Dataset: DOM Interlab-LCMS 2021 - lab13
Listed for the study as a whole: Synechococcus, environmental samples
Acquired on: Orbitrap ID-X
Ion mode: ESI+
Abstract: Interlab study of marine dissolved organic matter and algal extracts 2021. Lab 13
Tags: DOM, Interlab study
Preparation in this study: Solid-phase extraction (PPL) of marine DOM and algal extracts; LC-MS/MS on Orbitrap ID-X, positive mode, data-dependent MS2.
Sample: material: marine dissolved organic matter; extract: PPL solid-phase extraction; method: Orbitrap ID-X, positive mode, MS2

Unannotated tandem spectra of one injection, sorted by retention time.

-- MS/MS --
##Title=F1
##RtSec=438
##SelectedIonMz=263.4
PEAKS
157.2/100
133.2/25
143.2/24
263.4/23
263.4/22
203.3/21
173.5/21
129.1/12
175.2/11
161.3/10

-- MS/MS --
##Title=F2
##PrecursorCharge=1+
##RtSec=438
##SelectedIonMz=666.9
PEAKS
623.9/100
624.9/45
173.5/40
173.5/21
412.6/15
488.7/11
633.8/10
525.7/8
111.2/8
99.1/7

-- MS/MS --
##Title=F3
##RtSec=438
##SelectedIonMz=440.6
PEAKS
103.1/100
113.1/57
405.6/45
423.6/42
163.2/41
391.5/23
243.3/21
440.6/21
345.5/20
377.5/19

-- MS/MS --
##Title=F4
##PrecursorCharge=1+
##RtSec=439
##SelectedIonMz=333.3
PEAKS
302.2/100
333.5/21
223.2/16
221.2/15
333.5/13
333.5/13
315.5/9
273.4/9
333.5/8
227.3/8

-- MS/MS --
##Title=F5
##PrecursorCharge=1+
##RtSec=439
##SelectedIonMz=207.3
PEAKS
179.3/100
207.3/64
109.2/35
175.2/33
85.0/20
161.3/18
193.2/16
89.1/15
147.2/13
165.3/12

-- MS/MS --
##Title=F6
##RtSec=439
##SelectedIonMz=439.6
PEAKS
103.1/100
113.1/53
423.6/45
163.2/43
405.6/39
243.3/25
391.5/23
439.6/21
345.5/20
377.5/19

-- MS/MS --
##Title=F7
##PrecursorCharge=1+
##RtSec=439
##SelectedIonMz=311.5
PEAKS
311.5/100
233.3/15
109.2/14
191.3/12
107.2/11
237.4/11
81.2/10
163.2/10
173.3/9
219.3/9

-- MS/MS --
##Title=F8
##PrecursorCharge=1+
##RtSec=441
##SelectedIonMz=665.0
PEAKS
117.2/100
665.0/27
665.0/11
161.2/10
173.5/10
133.2/8
118.2/7
664.9/6
630.8/5
173.5/5

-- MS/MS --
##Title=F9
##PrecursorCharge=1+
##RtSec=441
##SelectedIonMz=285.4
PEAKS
225.3/100
253.4/100
179.2/87
193.3/66
207.3/59
221.3/43
165.3/38
119.2/32
151.2/29
147.2/24

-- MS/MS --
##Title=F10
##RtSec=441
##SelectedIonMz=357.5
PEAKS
357.6/100
323.5/31
323.4/23
341.5/22
341.5/21
219.3/21
309.4/20
309.4/20
279.4/19
263.4/19

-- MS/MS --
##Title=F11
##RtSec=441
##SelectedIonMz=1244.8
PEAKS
173.5/100
173.5/21
409.6/11
288.7/10
337.6/10
1089.7/10
1205.7/10
1165.9/9
874.3/9
320.3/9

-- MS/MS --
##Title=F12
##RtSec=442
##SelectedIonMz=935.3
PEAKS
173.5/100
173.5/13
900.2/10
479.7/10
447.6/9
380.1/9
338.2/8
296.6/8
350.0/8
248.2/8

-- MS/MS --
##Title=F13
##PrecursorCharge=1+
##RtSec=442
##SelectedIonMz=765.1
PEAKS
173.5/100
765.1/33
173.5/19
748.0/13
416.9/12
130.8/12
573.8/12
576.0/11
93.2/11
165.7/11

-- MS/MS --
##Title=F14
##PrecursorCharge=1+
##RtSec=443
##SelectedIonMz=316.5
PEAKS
316.5/100
229.4/16
214.4/10
230.4/1

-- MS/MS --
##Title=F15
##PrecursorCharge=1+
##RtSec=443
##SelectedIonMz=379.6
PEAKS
379.6/100
361.6/23
362.6/4
98.2/2
343.6/2
363.5/1
194.3/1
95.1/1
222.4/1
379.6/1

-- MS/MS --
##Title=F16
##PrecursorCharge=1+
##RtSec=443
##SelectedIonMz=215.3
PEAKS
133.2/100
215.3/66
151.3/45
109.2/35
91.1/29
67.1/21
161.3/21
197.3/20
105.2/19
107.2/17

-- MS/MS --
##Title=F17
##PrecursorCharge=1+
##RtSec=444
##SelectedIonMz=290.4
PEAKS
223.3/100
290.5/27
149.2/23
181.3/20
130.2/20
69.1/20
209.3/20
222.3/19
258.4/18
163.2/17

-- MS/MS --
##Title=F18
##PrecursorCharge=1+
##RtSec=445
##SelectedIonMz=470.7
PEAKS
435.6/100
453.6/80
403.5/56
375.5/56
421.6/56
435.6/53
417.6/50
417.6/43
407.6/42
389.5/39

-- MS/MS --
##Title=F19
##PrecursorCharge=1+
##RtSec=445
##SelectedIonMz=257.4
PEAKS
179.3/100
161.3/55
119.2/39
207.3/30
111.2/26
168.3/23
133.2/21
225.3/19
189.3/16
147.2/16

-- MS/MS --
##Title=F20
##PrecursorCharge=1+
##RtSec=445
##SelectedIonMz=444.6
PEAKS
409.6/100
395.5/62
427.6/61
409.6/57
349.5/50
377.5/49
363.5/35
331.4/34
381.5/33
444.7/32

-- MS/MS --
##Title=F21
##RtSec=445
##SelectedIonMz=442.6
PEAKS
407.6/100
425.6/68
393.5/53
347.5/49
389.5/46
375.5/46
407.5/46
425.6/39
393.5/38
329.5/37

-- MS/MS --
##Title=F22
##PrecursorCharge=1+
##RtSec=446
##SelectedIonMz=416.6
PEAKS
416.7/100
381.5/88
349.5/64
367.5/61
321.5/55
399.6/41
303.4/40
353.5/36
335.5/36
363.5/36

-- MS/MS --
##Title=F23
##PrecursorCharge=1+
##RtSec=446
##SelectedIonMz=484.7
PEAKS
449.6/100
467.7/50
417.6/48
435.6/44
431.6/43
450.6/38
449.6/32
467.6/32
389.5/32
449.7/31

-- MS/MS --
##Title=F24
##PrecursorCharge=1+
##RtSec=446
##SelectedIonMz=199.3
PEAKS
121.2/100
119.2/46
163.3/42
123.2/41
181.3/38
145.2/36
97.2/29
139.2/26
93.2/25
105.2/20

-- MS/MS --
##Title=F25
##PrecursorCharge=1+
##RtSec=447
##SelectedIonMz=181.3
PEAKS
121.2/100
123.2/54
119.2/47
97.2/38
105.2/37
145.2/32
163.3/30
93.2/29
79.1/28
181.3/21

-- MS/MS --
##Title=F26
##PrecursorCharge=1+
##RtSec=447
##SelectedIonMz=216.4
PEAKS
181.3/100
121.2/89
163.3/53
119.2/46
199.3/36
145.2/29
123.2/25
97.2/22
139.2/19
93.2/13

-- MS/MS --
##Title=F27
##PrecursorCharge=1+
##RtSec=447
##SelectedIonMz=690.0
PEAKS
690.0/100
601.9/24
176.3/18
602.9/11
206.3/4
177.3/2
234.3/1
601.9/1
602.0/1

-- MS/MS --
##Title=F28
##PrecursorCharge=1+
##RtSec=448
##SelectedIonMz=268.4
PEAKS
250.4/100
268.4/37
167.3/31
190.3/28
209.3/20
152.2/15
251.4/13
149.2/12
176.3/12
208.3/10

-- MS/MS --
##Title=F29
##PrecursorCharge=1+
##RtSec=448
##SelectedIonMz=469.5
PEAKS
221.2/100
81.1/71
469.5/61
141.2/51
451.5/28
139.2/18
183.2/16
140.2/13
91.1/12
153.2/12

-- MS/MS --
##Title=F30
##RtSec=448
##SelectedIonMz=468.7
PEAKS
221.2/100
81.1/68
141.2/60
433.6/38
451.5/34
433.6/24
451.6/23
451.6/22
139.2/19
183.2/17

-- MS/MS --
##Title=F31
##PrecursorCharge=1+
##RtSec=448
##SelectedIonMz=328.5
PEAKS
293.4/100
328.6/89
311.5/76
261.4/66
279.4/55
233.3/48
236.3/38
215.3/36
187.3/33
275.4/33

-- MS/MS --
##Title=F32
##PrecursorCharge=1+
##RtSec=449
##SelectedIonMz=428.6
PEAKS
393.5/100
411.6/84
379.5/63
333.5/61
361.5/56
351.5/45
375.5/44
365.5/43
315.4/37
393.6/35

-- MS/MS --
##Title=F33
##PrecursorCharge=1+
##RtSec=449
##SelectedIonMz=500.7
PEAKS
465.6/100
433.6/72
451.6/54
483.7/50
447.6/47
465.7/47
405.6/44
447.6/43
466.6/43
387.5/38

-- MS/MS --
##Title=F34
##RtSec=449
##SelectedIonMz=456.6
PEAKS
421.6/100
421.6/87
439.6/74
407.5/65
361.5/54
389.5/52
403.6/52
389.5/44
393.5/43
439.6/40

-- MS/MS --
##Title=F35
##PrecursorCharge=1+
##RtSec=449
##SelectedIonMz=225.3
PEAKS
179.3/100
161.3/63
207.3/29
189.3/28
111.2/27
119.2/26
133.2/24
151.3/21
105.2/17
147.2/16

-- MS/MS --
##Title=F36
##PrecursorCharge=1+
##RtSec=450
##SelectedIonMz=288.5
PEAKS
114.2/100
256.4/41
224.4/36
221.3/31
96.2/27
95.1/22
228.4/20
206.3/18
129.2/18
253.4/17

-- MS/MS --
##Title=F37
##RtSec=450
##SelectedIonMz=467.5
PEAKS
219.2/100
81.1/68
141.2/59
467.5/57
449.5/33
139.2/23
467.6/16
183.2/15
140.2/14
467.7/14

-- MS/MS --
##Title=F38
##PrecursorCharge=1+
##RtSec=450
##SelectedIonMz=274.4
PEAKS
225.3/100
179.3/86
207.3/54
161.3/34
189.3/30
111.2/10
197.3/9
151.3/9
133.2/7
147.2/6

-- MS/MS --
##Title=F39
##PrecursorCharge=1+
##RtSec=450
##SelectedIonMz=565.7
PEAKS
114.2/100
144.2/61
521.6/18
86.1/15
173.5/11
83.2/9
565.7/8
531.7/8
565.8/4
531.8/4

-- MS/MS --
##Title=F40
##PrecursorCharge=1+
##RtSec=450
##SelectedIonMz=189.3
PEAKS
83.2/100
189.3/87
55.1/58
161.3/50
189.3/43
111.2/34
189.3/27
105.2/27
69.1/25
189.3/22

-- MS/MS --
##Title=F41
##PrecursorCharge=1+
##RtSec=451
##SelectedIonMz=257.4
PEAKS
179.3/100
161.3/47
207.3/46
225.3/32
189.3/28
197.3/22
119.2/16
133.2/15
165.3/13
147.2/13

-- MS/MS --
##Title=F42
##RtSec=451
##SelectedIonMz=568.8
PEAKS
114.2/100
568.7/86
144.2/53
533.7/26
173.5/25
551.7/17
515.7/17
533.8/15
523.6/14
86.1/13

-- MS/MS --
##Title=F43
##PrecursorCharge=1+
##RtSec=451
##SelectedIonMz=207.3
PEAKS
85.0/100
207.3/97
179.3/81
119.2/74
161.3/72
147.2/72
89.1/71
189.3/45
105.2/45
133.2/42

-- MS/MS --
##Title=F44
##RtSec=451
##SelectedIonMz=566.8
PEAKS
114.2/100
566.7/78
144.2/45
173.5/27
86.1/17
531.7/15
521.6/14
549.7/13
531.7/13
83.2/9

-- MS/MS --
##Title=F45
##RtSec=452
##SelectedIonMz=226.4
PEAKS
194.3/100
166.3/59
226.4/46
138.2/36
208.3/28
85.0/26
124.2/22
148.3/22
180.3/19
162.2/15

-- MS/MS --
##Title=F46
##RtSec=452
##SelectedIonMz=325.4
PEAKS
325.6/100
83.1/29
226.4/25
251.5/21
152.3/20
212.4/20
205.3/16
247.4/15
325.4/15
265.4/14

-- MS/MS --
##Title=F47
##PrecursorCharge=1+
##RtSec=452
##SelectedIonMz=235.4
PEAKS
235.4/100
123.2/95
113.2/71
175.2/59
161.3/50
119.2/47
175.3/46
147.2/45
189.3/42
133.2/41

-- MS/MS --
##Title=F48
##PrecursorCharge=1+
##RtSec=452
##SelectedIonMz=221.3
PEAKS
163.2/100
221.3/75
161.3/44
137.2/25
203.3/25
193.3/22
135.2/22
175.3/21
99.1/19
119.2/17

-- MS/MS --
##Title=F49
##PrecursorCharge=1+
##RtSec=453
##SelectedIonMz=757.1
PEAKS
173.5/100
757.1/23
726.2/14
257.4/10
426.6/9
722.0/9
191.3/9
278.6/9
139.2/9
716.7/9

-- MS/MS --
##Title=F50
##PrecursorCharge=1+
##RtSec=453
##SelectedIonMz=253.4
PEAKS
198.2/100
113.2/91
95.1/78
235.4/56
175.3/48
221.3/45
193.3/42
253.4/41
193.3/37
123.2/35

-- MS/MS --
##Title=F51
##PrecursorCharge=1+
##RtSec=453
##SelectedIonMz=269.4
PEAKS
191.3/100
177.3/98
209.3/88
219.3/81
251.4/75
195.3/66
237.3/60
149.2/53
135.2/51
95.1/50

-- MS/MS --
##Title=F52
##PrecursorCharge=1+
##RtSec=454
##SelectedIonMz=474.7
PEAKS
439.6/100
425.6/90
439.6/72
407.5/72
379.5/68
421.6/57
347.5/53
407.6/50
474.8/49
361.5/49

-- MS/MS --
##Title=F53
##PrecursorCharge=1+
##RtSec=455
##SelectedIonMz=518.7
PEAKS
518.8/100
451.6/80
483.7/74
465.6/63
451.6/53
433.6/52
173.5/51
518.8/49
484.7/46
469.6/44

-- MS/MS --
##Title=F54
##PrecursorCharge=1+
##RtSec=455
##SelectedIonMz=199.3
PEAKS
139.2/100
167.2/84
97.2/18
125.2/15
93.2/12
74.2/10
121.2/9
121.2/8
79.1/8
181.3/8

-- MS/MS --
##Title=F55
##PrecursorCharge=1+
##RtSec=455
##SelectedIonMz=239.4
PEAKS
85.1/100
125.2/80
137.2/65
179.3/53
221.3/52
239.4/43
107.2/38
161.3/33
95.2/32
97.2/31

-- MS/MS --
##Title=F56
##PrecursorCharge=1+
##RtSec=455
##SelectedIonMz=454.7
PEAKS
421.6/100
421.6/88
407.5/82
439.6/76
361.5/64
439.6/57
389.5/53
375.5/46
393.5/46
389.5/43

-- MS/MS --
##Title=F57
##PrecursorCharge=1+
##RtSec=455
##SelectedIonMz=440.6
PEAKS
405.6/100
423.6/92
391.5/63
405.6/62
345.5/54
373.5/52
440.6/50
377.5/46
363.5/40
359.5/39

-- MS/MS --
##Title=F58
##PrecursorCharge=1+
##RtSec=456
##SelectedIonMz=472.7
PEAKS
437.6/100
405.6/66
377.5/51
437.6/50
455.6/50
359.5/44
419.6/42
423.6/42
423.5/38
472.7/38

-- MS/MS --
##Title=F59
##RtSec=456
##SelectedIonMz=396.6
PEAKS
379.6/100
361.5/76
379.5/68
396.6/54
361.5/47
396.6/44
347.5/40
319.4/39
315.5/36
333.5/36

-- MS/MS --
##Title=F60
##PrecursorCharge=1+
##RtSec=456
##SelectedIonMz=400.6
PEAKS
365.5/100
242.4/80
400.6/56
305.4/51
114.2/49
383.5/47
333.5/47
351.5/43
383.5/43
351.5/42

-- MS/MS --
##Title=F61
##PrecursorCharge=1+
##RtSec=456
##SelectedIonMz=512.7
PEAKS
477.6/100
495.7/78
477.7/73
463.6/72
445.6/66
417.6/63
459.7/56
173.5/44
478.7/44
495.7/42

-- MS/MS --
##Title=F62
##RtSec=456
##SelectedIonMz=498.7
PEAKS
463.7/100
463.6/73
449.6/71
481.6/60
481.7/57
445.6/56
464.7/48
449.6/47
431.6/45
173.5/45

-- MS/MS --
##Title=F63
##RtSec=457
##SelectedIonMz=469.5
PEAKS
469.8/100
221.2/33
81.1/30
141.2/30
469.5/19
451.5/18
435.6/14
403.4/13
434.6/11
375.5/9

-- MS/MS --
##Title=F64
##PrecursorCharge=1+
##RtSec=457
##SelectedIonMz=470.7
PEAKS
435.6/100
421.6/69
453.6/67
375.5/62
435.6/62
403.5/55
453.7/48
470.8/43
417.6/40
407.6/40

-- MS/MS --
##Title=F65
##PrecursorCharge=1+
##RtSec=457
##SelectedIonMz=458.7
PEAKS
423.6/100
409.6/66
391.5/65
363.5/54
441.6/53
405.6/44
345.5/38
458.7/34
381.5/34
377.5/33

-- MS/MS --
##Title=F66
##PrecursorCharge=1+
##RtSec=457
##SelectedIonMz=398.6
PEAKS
363.5/100
381.5/85
349.5/68
303.4/65
335.5/58
363.5/50
331.4/46
321.5/40
381.6/39
317.5/37

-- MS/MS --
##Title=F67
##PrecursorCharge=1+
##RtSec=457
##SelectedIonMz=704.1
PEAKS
704.1/100
616.0/19
190.3/15
220.4/9
617.0/8
248.4/5
173.5/2
191.3/2
616.0/2
95.1/1

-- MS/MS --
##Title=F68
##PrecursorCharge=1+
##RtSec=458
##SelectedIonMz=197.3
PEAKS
119.2/100
137.2/89
165.3/38
169.3/37
123.2/37
109.2/36
91.1/35
95.2/29
147.2/25
197.3/22

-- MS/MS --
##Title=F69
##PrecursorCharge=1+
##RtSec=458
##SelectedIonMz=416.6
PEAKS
381.5/100
416.7/80
367.5/70
349.5/66
321.5/63
399.6/53
102.2/48
353.5/43
339.5/40
303.4/37

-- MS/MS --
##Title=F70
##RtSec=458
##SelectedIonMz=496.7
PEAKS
461.6/100
479.7/94
447.6/68
429.6/57
461.7/55
462.6/49
443.6/47
415.6/47
401.6/46
461.6/46

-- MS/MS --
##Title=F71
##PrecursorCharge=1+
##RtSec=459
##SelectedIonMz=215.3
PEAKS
129.2/100
155.3/61
97.2/55
69.1/42
119.2/41
137.2/38
101.2/34
95.2/30
165.3/25
113.2/20

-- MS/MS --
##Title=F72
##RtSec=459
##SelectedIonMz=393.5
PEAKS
393.5/100
377.5/85
359.5/63
315.4/43
331.5/41
393.6/34
362.5/32
375.5/29
287.4/28
376.6/27

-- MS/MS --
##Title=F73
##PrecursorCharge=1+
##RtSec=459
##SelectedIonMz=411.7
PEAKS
411.7/100
393.7/33
394.7/7
375.6/5
377.5/4
201.3/4
395.6/3
258.4/3
98.2/2
244.4/2

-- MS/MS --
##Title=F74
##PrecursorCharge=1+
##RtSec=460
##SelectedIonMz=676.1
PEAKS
676.1/100
156.3/19
658.1/16
659.1/10
173.5/10
112.2/6
640.0/3
121.2/3
596.0/2
676.0/2

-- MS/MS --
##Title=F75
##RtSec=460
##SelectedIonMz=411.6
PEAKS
411.7/100
393.7/33
375.6/5
377.5/4
395.6/4
394.7/3
201.3/3
244.4/2
258.4/2
363.5/2

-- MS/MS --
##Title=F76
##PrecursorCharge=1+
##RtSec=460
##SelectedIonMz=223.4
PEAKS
205.3/100
223.4/66
187.3/46
177.3/44
163.2/43
135.2/40
114.1/37
107.2/31
93.2/27
159.3/26

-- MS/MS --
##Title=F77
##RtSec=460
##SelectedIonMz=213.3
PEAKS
167.3/100
181.3/60
139.2/51
153.2/44
135.2/42
93.2/38
107.2/36
99.1/36
139.2/34
141.2/29

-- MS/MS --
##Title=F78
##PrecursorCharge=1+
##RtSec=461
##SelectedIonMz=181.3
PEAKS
57.1/100
163.3/83
79.1/43
121.2/42
181.3/39
107.2/33
109.2/32
145.2/28
135.3/27
93.2/26

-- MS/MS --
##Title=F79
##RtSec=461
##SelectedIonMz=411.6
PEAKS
411.7/100
393.7/32
377.5/9
395.6/8
201.3/7
394.7/6
258.4/5
375.6/4
363.5/4
349.5/4

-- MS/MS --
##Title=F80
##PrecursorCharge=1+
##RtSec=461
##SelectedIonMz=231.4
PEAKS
139.2/100
167.2/60
93.2/33
111.2/23
121.2/12
55.1/7
83.2/6
199.3/4
153.2/4
171.3/3

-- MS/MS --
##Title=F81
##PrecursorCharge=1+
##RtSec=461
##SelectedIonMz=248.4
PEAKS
139.2/100
167.2/89
199.3/33
93.2/21
111.2/16
121.2/9
171.3/6
153.2/5
185.3/4
85.0/3

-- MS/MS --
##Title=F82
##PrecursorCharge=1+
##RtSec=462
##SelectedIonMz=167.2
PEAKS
139.2/100
55.1/66
111.2/44
167.2/25
83.2/22
93.2/19
111.2/17
85.0/17
55.1/16
121.2/8

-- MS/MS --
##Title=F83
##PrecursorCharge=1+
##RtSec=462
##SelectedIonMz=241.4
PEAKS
205.3/100
223.4/77
127.2/63
177.3/42
91.1/34
123.2/32
187.3/30
81.2/24
135.2/23
195.3/23

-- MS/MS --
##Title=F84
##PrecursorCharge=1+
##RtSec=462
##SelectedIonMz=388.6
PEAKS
388.7/100
388.6/17
353.5/17
339.4/14
321.5/14
293.4/13
339.5/12
311.4/12
293.4/11
275.4/10

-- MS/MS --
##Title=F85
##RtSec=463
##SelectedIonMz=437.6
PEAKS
421.6/100
403.6/98
437.6/92
437.6/82
421.6/67
403.5/54
357.5/43
359.5/43
375.6/42
419.6/42

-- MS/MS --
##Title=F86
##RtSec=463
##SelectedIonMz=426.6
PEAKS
408.6/100
391.6/59
409.6/44
409.6/44
391.5/33
377.5/27
331.5/26
373.5/25
426.7/24
409.6/23

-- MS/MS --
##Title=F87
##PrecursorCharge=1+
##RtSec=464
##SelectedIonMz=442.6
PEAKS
407.6/100
425.6/63
393.5/60
375.5/56
389.5/46
347.5/44
425.6/40
329.5/39
407.5/37
393.5/31

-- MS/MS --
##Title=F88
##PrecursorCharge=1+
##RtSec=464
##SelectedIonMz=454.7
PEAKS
421.6/100
421.6/92
439.6/75
407.5/70
403.6/58
439.6/54
361.5/53
389.5/53
389.5/52
407.6/45

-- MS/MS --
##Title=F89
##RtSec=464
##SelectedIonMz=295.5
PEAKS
295.5/100
148.3/26
91.1/11
117.2/11
295.4/10
203.3/8
264.4/8
189.3/7
161.3/7
277.4/7

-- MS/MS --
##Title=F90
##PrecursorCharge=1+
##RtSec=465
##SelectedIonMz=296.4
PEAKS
296.5/100
279.4/60
296.4/52
264.4/49
261.4/43
219.3/39
177.3/35
265.4/32
236.4/32
124.2/30

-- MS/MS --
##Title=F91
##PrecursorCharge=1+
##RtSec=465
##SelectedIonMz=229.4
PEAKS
111.2/100
119.2/96
137.2/86
171.3/75
161.3/67
133.2/53
83.2/50
93.2/49
179.3/49
139.2/43

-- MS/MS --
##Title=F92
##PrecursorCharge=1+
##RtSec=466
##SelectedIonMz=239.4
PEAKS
179.3/100
239.4/92
85.1/87
221.3/66
125.2/66
137.2/61
207.3/59
161.3/57
107.2/52
95.2/39

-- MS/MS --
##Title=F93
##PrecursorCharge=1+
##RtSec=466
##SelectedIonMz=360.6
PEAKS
172.3/100
360.6/61
140.2/51
95.2/45
190.3/32
155.3/30
123.2/23
158.3/20
342.6/17
98.2/14

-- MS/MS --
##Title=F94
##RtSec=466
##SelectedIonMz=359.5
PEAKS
172.3/100
359.6/41
95.2/40
140.2/39
123.2/33
311.4/31
190.3/29
155.3/27
265.4/24
283.4/22

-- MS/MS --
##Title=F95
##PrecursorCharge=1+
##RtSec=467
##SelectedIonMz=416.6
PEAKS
416.6/100
381.5/44
367.5/40
349.5/35
321.5/33
380.5/31
399.6/29
353.5/23
339.5/23
289.4/22

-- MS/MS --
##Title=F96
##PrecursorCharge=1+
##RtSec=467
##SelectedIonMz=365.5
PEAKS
349.5/100
365.5/94
331.5/63
334.5/57
287.4/53
347.5/50
303.5/44
305.4/44
203.3/44
319.5/43

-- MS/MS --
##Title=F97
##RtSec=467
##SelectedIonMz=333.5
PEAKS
301.4/100
333.5/35
333.5/19
273.4/18
315.5/15
333.6/12
287.4/12
333.5/11
285.4/11
185.3/11

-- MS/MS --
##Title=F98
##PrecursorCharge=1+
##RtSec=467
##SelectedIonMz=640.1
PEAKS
413.7/100
155.2/64
268.4/47
86.2/24
414.7/23
146.3/10
240.4/9
269.4/9
173.5/8
381.6/8

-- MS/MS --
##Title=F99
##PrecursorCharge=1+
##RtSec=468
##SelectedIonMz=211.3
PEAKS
135.2/100
115.2/66
137.2/63
109.2/59
179.3/54
151.3/49
107.2/48
133.2/46
119.2/43
81.2/43

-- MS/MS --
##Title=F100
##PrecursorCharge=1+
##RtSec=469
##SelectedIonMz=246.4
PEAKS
101.1/100
97.2/97
151.3/92
179.3/77
197.3/46
133.2/45
137.2/39
119.2/36
115.2/35
161.3/34

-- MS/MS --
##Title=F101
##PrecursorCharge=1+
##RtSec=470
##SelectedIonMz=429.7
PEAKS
429.7/100
395.6/24
395.5/14
392.7/14
393.7/14
335.5/13
363.5/13
381.5/12
317.5/11
381.5/10

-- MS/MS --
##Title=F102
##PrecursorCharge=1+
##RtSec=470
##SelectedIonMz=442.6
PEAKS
407.6/100
425.6/71
393.5/60
375.5/59
347.5/48
389.5/38
393.5/37
407.5/37
361.5/33
425.6/33

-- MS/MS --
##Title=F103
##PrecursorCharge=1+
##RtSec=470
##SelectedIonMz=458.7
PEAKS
423.6/100
391.5/68
409.6/66
363.5/54
441.6/47
423.6/36
331.4/36
377.5/34
345.5/34
381.5/33

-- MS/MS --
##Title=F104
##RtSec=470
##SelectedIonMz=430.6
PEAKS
430.7/100
395.6/25
381.5/20
363.5/19
381.5/15
335.5/15
377.5/13
392.7/13
413.6/13
345.5/12

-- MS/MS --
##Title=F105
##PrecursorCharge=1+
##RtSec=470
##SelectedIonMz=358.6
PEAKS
358.6/100
229.4/10
256.5/7
214.4/6
323.5/5
309.4/4
341.5/3
358.6/3
309.4/3
291.4/3

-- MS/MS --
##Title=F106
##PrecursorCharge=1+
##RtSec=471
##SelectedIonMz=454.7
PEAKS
419.6/100
437.6/78
405.6/65
387.5/50
359.5/48
419.6/44
391.6/43
454.7/42
401.6/36
377.5/36

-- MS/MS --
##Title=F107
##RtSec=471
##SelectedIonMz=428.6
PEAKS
428.7/100
393.5/18
411.6/14
392.7/14
379.5/14
333.5/10
361.5/10
351.5/9
365.5/8
393.6/8

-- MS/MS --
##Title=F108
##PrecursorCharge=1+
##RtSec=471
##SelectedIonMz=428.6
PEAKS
395.6/100
363.5/70
381.5/68
381.5/67
335.5/59
335.4/52
317.5/48
395.5/44
353.5/43
413.6/43

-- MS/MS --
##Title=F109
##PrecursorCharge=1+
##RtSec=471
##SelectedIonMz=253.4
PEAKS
109.2/100
221.3/81
149.2/69
235.4/55
107.2/42
207.3/41
175.3/37
193.3/36
121.2/33
217.3/32

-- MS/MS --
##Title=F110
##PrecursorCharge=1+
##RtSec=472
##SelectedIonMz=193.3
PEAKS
147.3/100
193.3/77
105.2/40
119.2/33
135.2/25
91.1/23
149.2/21
175.3/18
109.2/18
165.3/16

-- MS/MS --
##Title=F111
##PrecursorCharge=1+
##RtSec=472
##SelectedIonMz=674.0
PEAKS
674.0/100
585.9/24
176.3/15
586.9/11
206.3/5
177.3/3
673.9/2
173.5/1
149.2/1
234.3/1

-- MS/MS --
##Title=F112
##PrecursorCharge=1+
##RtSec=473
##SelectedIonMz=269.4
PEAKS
237.3/100
209.3/71
177.3/48
191.3/43
163.2/38
135.2/36
195.3/35
149.2/34
219.3/31
111.2/28

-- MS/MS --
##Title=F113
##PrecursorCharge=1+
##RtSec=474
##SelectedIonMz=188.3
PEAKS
146.2/100
188.3/27
174.2/24
128.2/9
188.3/2

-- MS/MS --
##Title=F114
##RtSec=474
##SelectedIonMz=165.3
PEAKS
137.2/100
165.3/25
67.1/19
119.2/13
109.2/12
81.2/9
95.2/7
91.1/6
93.2/4
95.1/4

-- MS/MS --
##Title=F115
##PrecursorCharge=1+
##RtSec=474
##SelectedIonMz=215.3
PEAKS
137.2/100
165.3/97
123.2/28
119.2/24
109.2/22
95.2/21
197.3/20
169.3/11
93.2/10
183.3/9

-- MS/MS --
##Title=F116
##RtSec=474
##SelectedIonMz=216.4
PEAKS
184.3/100
121.2/47
139.2/41
166.3/40
138.2/36
69.1/24
93.2/20
138.3/16
81.2/16
97.2/14

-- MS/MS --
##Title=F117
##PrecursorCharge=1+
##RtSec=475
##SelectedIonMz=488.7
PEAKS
453.6/100
421.6/88
439.6/87
393.5/71
375.5/60
488.8/59
453.7/58
435.6/56
173.5/50
425.6/48

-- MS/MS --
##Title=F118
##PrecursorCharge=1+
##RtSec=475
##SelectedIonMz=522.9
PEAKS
522.9/100
110.2/22
504.8/17
434.8/12
522.8/7
505.8/6
435.8/6
505.7/6
487.7/6
416.7/5
